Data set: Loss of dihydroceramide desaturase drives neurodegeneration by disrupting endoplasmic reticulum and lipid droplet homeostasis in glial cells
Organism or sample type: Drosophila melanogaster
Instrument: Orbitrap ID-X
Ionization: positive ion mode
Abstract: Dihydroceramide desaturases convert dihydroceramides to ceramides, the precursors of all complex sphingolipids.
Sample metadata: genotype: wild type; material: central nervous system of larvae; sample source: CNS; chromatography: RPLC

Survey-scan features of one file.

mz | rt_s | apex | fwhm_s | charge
763.595 | 1019 | 9.6e5 | 6 | -
1436.067 | 1019 | 5.1e6 | 5 | 1
577.519 | 1019 | 2.0e6 | 6 | 1
721.547 | 1019 | 1.5e6 | 6 | 1
805.642 | 1019 | 1.2e6 | 6 | 1
819.658 | 1019 | 1.1e6 | 6 | -
774.600 | 1019 | 3.6e5 | 8 | 1
718.538 | 1019 | 7.2e7 | 6 | -
740.520 | 1019 | 4.0e6 | 9 | 1
1458.048 | 1019 | 1.1e6 | 6 | 1
756.493 | 1019 | 3.4e5 | 7 | -
762.502 | 1022 | 6.5e5 | 10 | -
664.551 | 1023 | 5.9e5 | 5 | 1
692.582 | 1024 | 3.6e5 | 5 | 1
1462.082 | 1025 | 4.9e5 | 5 | 1
744.553 | 1027 | 4.3e7 | 6 | 1
1488.098 | 1027 | 1.6e6 | 5 | 1
603.535 | 1027 | 8.0e5 | 5 | 1
831.658 | 1027 | 7.8e5 | 6 | -
845.674 | 1027 | 6.7e5 | 6 | 1
789.611 | 1027 | 3.9e5 | 5 | 1
726.543 | 1027 | 3.3e5 | 6 | 1
832.661 | 1028 | 3.7e5 | 6 | 1
766.535 | 1029 | 3.4e6 | 9 | 1
788.517 | 1029 | 7.2e5 | 11 | 1
560.501 | 1034 | 8.3e5 | 6 | 1
625.624 | 1034 | 6.2e5 | 5 | 1
596.572 | 1034 | 5.2e5 | 5 | 1
538.519 | 1034 | 3.3e6 | 6 | 1
520.509 | 1035 | 2.7e6 | 6 | 1
582.557 | 1035 | 7.1e5 | 5 | 1
1472.103 | 1036 | 1.0e6 | 5 | 1
731.568 | 1036 | 6.0e5 | 6 | 1
728.558 | 1037 | 2.9e7 | 6 | 1
815.663 | 1037 | 6.2e5 | 5 | 1
1456.108 | 1037 | 7.5e5 | 5 | 1
829.679 | 1037 | 5.3e5 | 5 | 1
587.540 | 1037 | 5.1e5 | 5 | -
750.540 | 1038 | 2.0e6 | 8 | 1
772.522 | 1041 | 5.7e5 | 8 | 1
622.540 | 1041 | 6.0e5 | 5 | 1
594.509 | 1041 | 5.5e5 | 5 | 1
608.525 | 1048 | 4.9e5 | 6 | 1
732.554 | 1053 | 4.1e5 | 6 | 1
998.288 | 1054 | 7.6e5 | 5 | 1
1025.299 | 1054 | 7.1e5 | 5 | 1
624.640 | 1059 | 1.1e6 | 15 | 1
537.535 | 1059 | 1.0e6 | 12 | 1
638.656 | 1059 | 8.7e5 | 14 | 1
582.593 | 1059 | 4.9e5 | 16 | -
608.525 | 1060 | 3.4e5 | 6 | 1
560.471 | 1065 | 4.0e5 | 6 | 1
788.616 | 1068 | 2.6e6 | 7 | 1
634.541 | 1068 | 6.7e5 | 7 | 1
704.559 | 1069 | 7.2e6 | 6 | 1
726.541 | 1069 | 1.2e6 | 6 | 1
748.523 | 1069 | 4.8e5 | 7 | 1
728.559 | 1073 | 3.3e5 | 6 | 1
720.554 | 1077 | 5.2e5 | 6 | 1
774.538 | 1081 | 6.2e5 | 6 | 1
752.556 | 1082 | 1.9e6 | 6 | 1
831.694 | 1082 | 3.3e5 | 6 | 1
733.584 | 1082 | 3.2e5 | 6 | -
817.679 | 1083 | 3.9e5 | 6 | 1
730.574 | 1083 | 1.6e7 | 7 | 1
1476.135 | 1085 | 6.0e5 | 5 | 1
746.569 | 1085 | 2.5e7 | 6 | 1
605.550 | 1085 | 5.4e5 | 6 | -
847.689 | 1086 | 4.7e5 | 5 | 1
768.551 | 1086 | 2.8e6 | 7 | 1
717.590 | 1086 | 7.7e5 | 5 | 1
790.533 | 1086 | 7.0e5 | 7 | 1
1492.129 | 1086 | 6.2e5 | 5 | 1
833.674 | 1086 | 5.2e5 | 6 | 1
749.578 | 1086 | 4.8e5 | 6 | 1
718.538 | 1090 | 4.3e6 | 1 | 1
760.584 | 1090 | 3.9e6 | 1 | 1
758.569 | 1090 | 3.8e6 | 1 | 1
531.408 | 1090 | 3.6e6 | 1 | 1
744.554 | 1090 | 3.2e6 | 1 | 1
786.600 | 1090 | 2.5e6 | 1 | 1
784.585 | 1090 | 2.1e6 | 1 | 1
716.523 | 1090 | 2.1e6 | 1 | 1
732.554 | 1090 | 2.0e6 | 1 | 1
728.559 | 1090 | 1.6e6 | 1 | 1
756.554 | 1090 | 1.3e6 | 1 | 1
782.569 | 1090 | 8.0e5 | 1 | 1
730.539 | 1090 | 7.8e5 | 1 | 1
714.507 | 1090 | 7.8e5 | 2 | -
690.507 | 1090 | 6.5e5 | 2 | -
704.559 | 1090 | 6.0e5 | 1 | 1
689.560 | 1090 | 4.8e5 | 2 | -
576.466 | 1090 | 1.5e6 | 2 | 1
742.538 | 1090 | 1.2e6 | 2 | 1
618.513 | 1090 | 1.2e6 | 2 | 1
632.528 | 1090 | 7.6e5 | 2 | 1
575.445 | 1090 | 5.7e5 | 2 | 1
740.522 | 1090 | 5.0e5 | 2 | 1
553.390 | 1090 | 4.9e5 | 2 | 1
589.461 | 1090 | 4.3e5 | 2 | -
707.491 | 1100 | 2.2e6 | 7 | -
1427.019 | 1100 | 2.0e6 | 5 | 1
778.589 | 1100 | 1.7e6 | 6 | 1
708.511 | 1100 | 2.2e7 | 7 | 1
680.480 | 1100 | 1.0e7 | 6 | 1
1413.003 | 1100 | 3.8e6 | 6 | 1
1430.029 | 1100 | 3.6e5 | 5 | -
750.558 | 1100 | 4.0e7 | 7 | 1
764.574 | 1100 | 3.9e7 | 7 | 1
663.454 | 1100 | 1.5e7 | 6 | 1
685.435 | 1100 | 3.0e6 | 6 | 1
1370.956 | 1100 | 1.9e6 | 5 | 1
706.496 | 1100 | 8.4e5 | 6 | -
1342.925 | 1100 | 5.5e5 | 4 | 1
1398.988 | 1100 | 4.3e5 | 6 | 1
736.543 | 1101 | 3.6e6 | 7 | 1
721.507 | 1101 | 1.7e6 | 7 | 1
772.585 | 1101 | 4.3e5 | 6 | -
531.408 | 1101 | 3.7e5 | 1 | 1
701.410 | 1101 | 3.4e5 | 7 | -
1072.306 | 1102 | 8.5e5 | 4 | 1
1100.318 | 1102 | 4.6e5 | 5 | -
1099.317 | 1103 | 5.0e5 | 6 | -
1101.317 | 1103 | 4.3e5 | 5 | -
756.590 | 1104 | 2.8e6 | 6 | 1
610.184 | 1104 | 9.0e5 | 6 | 1
778.572 | 1105 | 5.0e5 | 6 | 1
615.496 | 1105 | 4.7e5 | 5 | 1
610.541 | 1105 | 7.0e5 | 6 | 1
566.551 | 1107 | 1.8e6 | 5 | 1
588.533 | 1107 | 6.8e5 | 5 | 1
548.540 | 1107 | 1.1e6 | 5 | 1
653.656 | 1107 | 3.5e5 | 5 | 1
636.556 | 1113 | 1.1e6 | 6 | 1
641.511 | 1114 | 5.0e5 | 5 | 1
652.671 | 1128 | 1.9e6 | 8 | 1
565.567 | 1128 | 1.8e6 | 9 | 1
610.624 | 1128 | 1.0e6 | 8 | 1
666.687 | 1128 | 1.5e6 | 9 | 1
732.590 | 1130 | 8.1e6 | 7 | 1
754.572 | 1130 | 1.5e6 | 7 | 1
776.554 | 1130 | 6.1e5 | 7 | 1
1146.325 | 1143 | 6.3e5 | 5 | 1
1173.336 | 1143 | 6.2e5 | 5 | 1
758.606 | 1144 | 1.6e6 | 6 | 1
774.600 | 1146 | 7.9e5 | 6 | 1
617.511 | 1153 | 3.6e5 | 5 | 1
684.203 | 1162 | 3.0e6 | 6 | 1
1247.355 | 1179 | 4.7e5 | 6 | 1
1220.344 | 1179 | 4.6e5 | 5 | 1
760.621 | 1186 | 9.8e5 | 6 | 1
680.703 | 1186 | 6.0e5 | 8 | 1
694.718 | 1186 | 5.0e5 | 8 | 1
638.656 | 1186 | 3.7e5 | 8 | 1
593.598 | 1187 | 6.2e5 | 7 | 1
1321.374 | 1209 | 3.7e5 | 5 | 1
1294.363 | 1211 | 3.4e5 | 5 | 1
785.232 | 1217 | 4.3e5 | 5 | 1
758.222 | 1217 | 3.2e6 | 5 | 1
1369.382 | 1238 | 3.8e5 | 4 | 1
764.574 | 1251 | 1.5e6 | 9 | 1
647.458 | 1251 | 2.9e7 | 5 | 1
1438.973 | 1251 | 4.5e5 | 5 | 1
809.484 | 1259 | 6.8e5 | 6 | 1
832.240 | 1263 | 1.3e6 | 5 | 1
859.251 | 1263 | 3.9e5 | 5 | 1
786.700 | 1269 | 3.5e5 | 6 | 1
1414.973 | 1270 | 4.3e5 | 7 | 1
1440.989 | 1275 | 3.5e5 | 6 | 1
788.676 | 1293 | 3.3e5 | 6 | 1
906.259 | 1299 | 5.9e5 | 5 | 1
933.270 | 1299 | 3.6e5 | 5 | 1
812.655 | 1310 | 1.2e6 | 5 | 1
840.686 | 1310 | 7.9e5 | 5 | 1
764.676 | 1316 | 3.2e5 | 8 | 1
790.692 | 1327 | 6.5e5 | 12 | 1
818.723 | 1328 | 4.5e5 | 11 | 1
1007.288 | 1329 | 4.0e5 | 5 | 1
980.278 | 1329 | 5.7e5 | 5 | 1
844.737 | 1330 | 7.8e5 | 8 | 1
816.707 | 1331 | 1.2e6 | 7 | 1
870.754 | 1332 | 1.2e6 | 6 | 1
912.801 | 1332 | 4.0e5 | 6 | 1
842.723 | 1333 | 1.7e6 | 6 | 1
847.678 | 1333 | 3.9e5 | 6 | -
868.739 | 1338 | 1.2e6 | 5 | 1
896.770 | 1338 | 8.6e5 | 5 | 1
794.722 | 1348 | 4.4e5 | 5 | 1
766.692 | 1349 | 5.5e5 | 6 | 1
792.708 | 1352 | 1.2e6 | 8 | 1
820.738 | 1353 | 8.8e5 | 7 | 1
846.752 | 1355 | 1.5e6 | 12 | 1
818.723 | 1355 | 2.1e6 | 11 | 1
888.801 | 1355 | 4.7e5 | 11 | 1
823.678 | 1355 | 4.3e5 | 10 | 1
1054.296 | 1357 | 9.1e5 | 5 | 1
1081.307 | 1357 | 5.8e5 | 5 | 1
914.817 | 1362 | 9.1e5 | 9 | 1
844.739 | 1362 | 3.9e6 | 9 | 1
872.769 | 1362 | 2.8e6 | 10 | 1
